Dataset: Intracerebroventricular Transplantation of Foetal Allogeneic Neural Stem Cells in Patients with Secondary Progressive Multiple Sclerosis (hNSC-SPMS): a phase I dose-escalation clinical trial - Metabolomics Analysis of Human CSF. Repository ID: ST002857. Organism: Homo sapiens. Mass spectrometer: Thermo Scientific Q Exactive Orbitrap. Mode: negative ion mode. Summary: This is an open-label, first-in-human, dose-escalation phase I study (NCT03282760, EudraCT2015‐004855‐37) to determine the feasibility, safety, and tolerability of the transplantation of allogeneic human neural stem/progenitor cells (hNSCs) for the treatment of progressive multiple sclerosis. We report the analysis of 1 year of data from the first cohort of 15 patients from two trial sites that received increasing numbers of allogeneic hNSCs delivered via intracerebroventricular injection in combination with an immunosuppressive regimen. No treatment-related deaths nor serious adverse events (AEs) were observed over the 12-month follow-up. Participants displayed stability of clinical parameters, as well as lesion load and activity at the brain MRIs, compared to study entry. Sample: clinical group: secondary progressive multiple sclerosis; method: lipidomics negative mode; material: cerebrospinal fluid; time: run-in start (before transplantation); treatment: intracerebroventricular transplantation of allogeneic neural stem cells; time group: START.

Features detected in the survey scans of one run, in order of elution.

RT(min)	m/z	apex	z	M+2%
2.95	143.0702	2.7e4	-	-
2.96	613.0760	1.0e5	-	-
2.96	425.2766	4.2e4	-	-
2.96	641.0146	4.2e4	1	-
2.96	201.9361	3.6e4	-	-
2.96	441.2531	3.4e4	-	-
2.97	534.1568	5.7e4	-	-
2.97	339.3267	5.2e4	-	-
2.97	433.0113	3.8e4	-	-
2.97	387.0609	2.3e4	-	-
2.98	687.1141	6.9e4	-	-
2.98	895.4044	4.3e4	-	-
2.99	533.1550	6.4e4	-	-
2.99	656.0683	6.2e4	-	-
2.99	277.1841	3.6e4	-	-
2.99	598.0797	3.4e4	-	-
2.99	641.1067	1.0e5	1	43
2.99	565.0166	3.7e4	-	-
2.99	1115.2117	3.0e4	-	-
3.00	571.1114	1.1e5	-	-
3.00	573.1093	6.7e4	-	-
3.00	538.1315	4.0e4	-	-
3.00	254.0745	3.9e4	-	-
3.00	701.1643	3.2e4	-	-
3.00	255.1962	2.9e4	-	-
3.01	305.9639	1.0e5	-	-
3.01	710.1651	5.6e4	1	-
3.01	773.1142	5.3e4	1	-
3.01	703.1437	5.2e4	-	-
3.01	1147.2757	5.0e4	-	-
3.01	591.0671	4.0e4	-	-
3.01	896.4055	3.8e4	-	-
3.01	520.8337	3.8e4	-	-
3.01	242.0606	3.2e4	-	-
3.02	274.9718	1.1e5	-	-
3.02	771.1156	9.7e4	-	-
3.02	232.9242	7.9e4	-	-
3.02	389.0584	7.5e4	-	-
3.02	479.0722	7.4e4	1	-
3.02	306.9610	6.4e4	-	-
